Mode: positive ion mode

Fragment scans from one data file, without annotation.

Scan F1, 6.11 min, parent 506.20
51.41 (23), 53.50 (21), 56.97 (32), 62.07 (20), 76.93 (100), 77.00 (23), 167.67 (22), 196.04 (25), 244.01 (21), 244.17 (23), 256.08 (24)

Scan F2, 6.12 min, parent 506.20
51.80 (14), 52.28 (14), 55.78 (14), 63.53 (14), 64.48 (17), 76.93 (62), 131.22 (15), 157.01 (18), 162.78 (16), 175.38 (14), 215.45 (100), 289.84 (17), 304.24 (17), 438.19 (64)

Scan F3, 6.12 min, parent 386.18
57.02 (84), 60.91 (75), 63.45 (82), 80.39 (100), 126.42 (81), 139.55 (82), 172.11 (95), 201.93 (82), 262.24 (90), 277.49 (99), 374.82 (93)

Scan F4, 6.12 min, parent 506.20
76.93 (6), 81.85 (4), 98.74 (3), 184.36 (4), 206.97 (4), 215.21 (28), 276.82 (4), 299.93 (4), 304.25 (4), 400.98 (4), 438.19 (19), 506.20 (100)

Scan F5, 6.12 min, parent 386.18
82.66 (6), 114.09 (6), 155.97 (7), 172.11 (24), 198.05 (11), 215.45 (42), 221.85 (7), 223.11 (8), 267.15 (28), 386.18 (100)

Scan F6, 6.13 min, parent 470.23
142.17 (5), 161.52 (6), 190.04 (5), 219.91 (5), 221.13 (6), 353.54 (5), 402.16 (22), 470.16 (7), 470.23 (100)

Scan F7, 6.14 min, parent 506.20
76.93 (69), 90.91 (32), 182.55 (31), 216.14 (100), 216.16 (60), 253.62 (32), 304.25 (40), 394.84 (30), 412.41 (37), 438.18 (58)

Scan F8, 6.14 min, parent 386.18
56.21 (25), 56.35 (23), 115.12 (23), 137.59 (24), 172.11 (91), 175.70 (31), 289.25 (26), 386.18 (100)

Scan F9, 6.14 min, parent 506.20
76.46 (5), 76.93 (7), 108.96 (5), 114.72 (6), 137.67 (5), 215.45 (31), 304.26 (5), 316.19 (6), 416.35 (6), 438.19 (19), 506.20 (100)

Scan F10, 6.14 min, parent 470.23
69.36 (7), 75.41 (6), 109.44 (7), 167.04 (6), 207.06 (7), 216.15 (30), 280.18 (6), 304.25 (10), 402.16 (27), 470.23 (100)

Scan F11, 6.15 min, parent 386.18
57.44 (2), 61.95 (2), 69.13 (2), 87.23 (2), 114.09 (3), 172.11 (5), 198.05 (10), 199.77 (2), 221.13 (4), 267.15 (12), 331.56 (3), 386.18 (100)

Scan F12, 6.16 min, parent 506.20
50.14 (20), 52.86 (20), 54.61 (17), 55.12 (17), 62.51 (19), 90.27 (20), 144.47 (21), 216.14 (36), 216.16 (100), 438.19 (44), 499.58 (23)

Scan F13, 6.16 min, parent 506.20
54.46 (10), 91.54 (10), 111.33 (9), 157.58 (10), 216.15 (48), 278.89 (11), 415.94 (11), 438.19 (42), 506.20 (100)

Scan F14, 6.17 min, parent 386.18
68.68 (3), 100.81 (3), 114.09 (4), 129.07 (4), 150.88 (3), 172.11 (5), 198.05 (7), 221.14 (4), 267.15 (14), 345.12 (4), 386.18 (100)

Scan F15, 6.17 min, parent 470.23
71.57 (78), 72.95 (72), 75.20 (66), 83.06 (66), 96.88 (72), 145.06 (79), 159.11 (77), 221.14 (94), 223.29 (84), 252.02 (80), 389.47 (71), 402.17 (100)

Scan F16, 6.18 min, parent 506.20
83.82 (61), 112.17 (70), 112.37 (74), 114.02 (71), 125.74 (73), 133.30 (75), 144.10 (76), 221.14 (100), 280.03 (68), 303.51 (96), 415.84 (75), 438.19 (93)

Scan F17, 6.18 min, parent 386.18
52.02 (6), 57.23 (6), 57.56 (6), 63.49 (6), 81.96 (6), 142.72 (6), 172.11 (11), 189.09 (9), 198.05 (12), 215.23 (44), 267.15 (25), 304.26 (9), 386.18 (100)

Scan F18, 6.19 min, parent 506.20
52.29 (47), 80.68 (59), 87.60 (65), 103.23 (54), 130.95 (74), 221.13 (100), 224.61 (58), 442.52 (60), 463.96 (62)

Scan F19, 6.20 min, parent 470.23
65.79 (94), 74.07 (85), 75.88 (88), 85.53 (89), 92.55 (100), 122.66 (100), 138.47 (90), 148.66 (94), 329.96 (95), 402.17 (91)

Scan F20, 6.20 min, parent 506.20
51.93 (19), 57.10 (18), 64.60 (18), 92.56 (19), 100.25 (19), 216.15 (100), 218.78 (21), 367.55 (19), 397.64 (20), 506.20 (88)

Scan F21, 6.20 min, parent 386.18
68.23 (5), 81.54 (4), 83.95 (6), 93.15 (4), 124.42 (5), 147.05 (7), 175.12 (5), 189.09 (29), 198.05 (8), 199.40 (5), 267.15 (5), 297.22 (5), 386.18 (100)

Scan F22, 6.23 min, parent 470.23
75.35 (6), 83.06 (6), 95.22 (6), 118.79 (6), 160.33 (6), 215.42 (24), 215.45 (23), 226.91 (7), 241.21 (7), 304.26 (8), 402.17 (12), 470.23 (100)

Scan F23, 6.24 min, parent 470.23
76.67 (79), 84.07 (78), 102.69 (88), 104.25 (83), 109.23 (81), 115.59 (81), 131.12 (100), 146.25 (83), 155.04 (94), 159.70 (92), 256.83 (87), 455.56 (88)

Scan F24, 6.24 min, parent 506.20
94.33 (81), 140.79 (74), 146.61 (84), 151.89 (73), 197.81 (89), 223.93 (100)

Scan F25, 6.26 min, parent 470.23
96.08 (7), 138.59 (8), 141.47 (8), 165.43 (8), 215.43 (54), 402.16 (15), 402.51 (8), 470.23 (100)

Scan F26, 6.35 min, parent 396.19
57.34 (16), 60.08 (17), 69.02 (15), 98.53 (16), 199.23 (17), 216.03 (100), 283.71 (17), 373.20 (20)

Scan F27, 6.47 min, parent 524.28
91.05 (61), 95.05 (4), 105.07 (23), 107.05 (46), 107.09 (7), 119.09 (9), 121.06 (13), 133.10 (100), 135.08 (43), 161.13 (4), 175.15 (6), 200.12 (73), 217.19 (24), 227.13 (3), 284.20 (15)

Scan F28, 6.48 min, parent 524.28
79.05 (9), 91.05 (100), 93.07 (7), 95.05 (12), 103.05 (6), 105.07 (59), 107.05 (73), 107.09 (7), 115.05 (5), 117.07 (11), 118.08 (5), 119.09 (13), 121.06 (7), 133.10 (75), 135.08 (9)

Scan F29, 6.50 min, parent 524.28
91.05 (6), 107.05 (3), 133.10 (10), 135.08 (9), 200.12 (100), 217.19 (6), 241.14 (5), 284.20 (20), 418.27 (3)

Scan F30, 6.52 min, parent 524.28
79.05 (9), 91.05 (100), 93.07 (7), 95.05 (10), 105.07 (64), 107.05 (66), 107.09 (6), 115.05 (4), 117.07 (9), 118.08 (6), 119.09 (12), 121.06 (8), 131.09 (6), 133.10 (78), 135.08 (11), 147.12 (5)

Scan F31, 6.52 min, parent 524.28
91.05 (5), 107.05 (3), 133.10 (10), 135.08 (8), 200.12 (100), 217.19 (6), 241.14 (4), 284.20 (19), 418.27 (3)

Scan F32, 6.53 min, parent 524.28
91.05 (68), 105.07 (23), 107.05 (54), 107.09 (7), 119.09 (8), 121.06 (16), 133.10 (100), 135.08 (45), 175.15 (6), 200.12 (79), 217.20 (24), 268.17 (3), 284.20 (19)

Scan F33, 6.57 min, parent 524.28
53.04 (4), 54.98 (3), 60.75 (3), 65.04 (4), 79.05 (7), 83.74 (3), 88.20 (4), 91.05 (100), 95.05 (17), 103.05 (6), 105.07 (66), 107.05 (78), 107.09 (4), 108.98 (4), 115.05 (4), 117.07 (8), 118.08 (6), 119.09 (20), 121.06 (7), 123.32 (4), 133.10 (87), 135.08 (15), 147.12 (6), 335.87 (3), 505.53 (4)

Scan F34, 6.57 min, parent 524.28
91.05 (5), 107.05 (4), 133.10 (10), 135.08 (9), 200.12 (100), 215.12 (4), 217.19 (4), 218.13 (3), 241.14 (4), 284.20 (19), 418.27 (3)

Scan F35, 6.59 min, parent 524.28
53.43 (5), 72.52 (4), 79.05 (11), 88.28 (5), 91.05 (100), 93.07 (7), 95.05 (6), 103.05 (5), 105.07 (70), 107.05 (91), 107.08 (7), 117.07 (8), 119.09 (11), 121.06 (8), 133.10 (88), 135.08 (6), 221.14 (7), 266.73 (5), 349.37 (5), 376.70 (5)

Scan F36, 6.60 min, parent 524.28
51.90 (6), 62.28 (7), 69.24 (6), 85.18 (6), 91.05 (64), 105.07 (28), 107.05 (52), 107.09 (8), 108.32 (6), 121.07 (10), 125.04 (6), 125.65 (6), 133.10 (100), 135.08 (55), 151.58 (7), 200.12 (93), 217.20 (26), 221.13 (8), 266.15 (6), 284.20 (24)

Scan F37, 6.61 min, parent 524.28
66.28 (6), 71.48 (6), 77.05 (6), 91.05 (100), 95.05 (9), 105.07 (55), 107.05 (88), 119.08 (10), 125.84 (8), 133.10 (87), 155.33 (7), 164.58 (7), 221.14 (8)

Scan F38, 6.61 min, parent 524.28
91.05 (6), 133.10 (9), 135.08 (6), 200.12 (100), 215.10 (3), 215.13 (7), 217.19 (5), 241.14 (5), 284.20 (15)

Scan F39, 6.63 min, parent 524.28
51.13 (9), 54.03 (9), 91.05 (100), 105.07 (69), 107.05 (77), 122.43 (12), 133.10 (83), 157.04 (11), 164.21 (10), 171.86 (11), 221.13 (16)

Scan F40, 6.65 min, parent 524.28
53.36 (12), 91.05 (72), 105.07 (13), 107.05 (45), 111.74 (12), 121.06 (15), 133.10 (100), 135.08 (50), 175.37 (12), 177.78 (11), 200.12 (74), 217.19 (14), 221.13 (18), 227.86 (12), 232.37 (13), 268.50 (14), 322.93 (11), 331.55 (11), 372.17 (11), 377.65 (11), 427.38 (13)
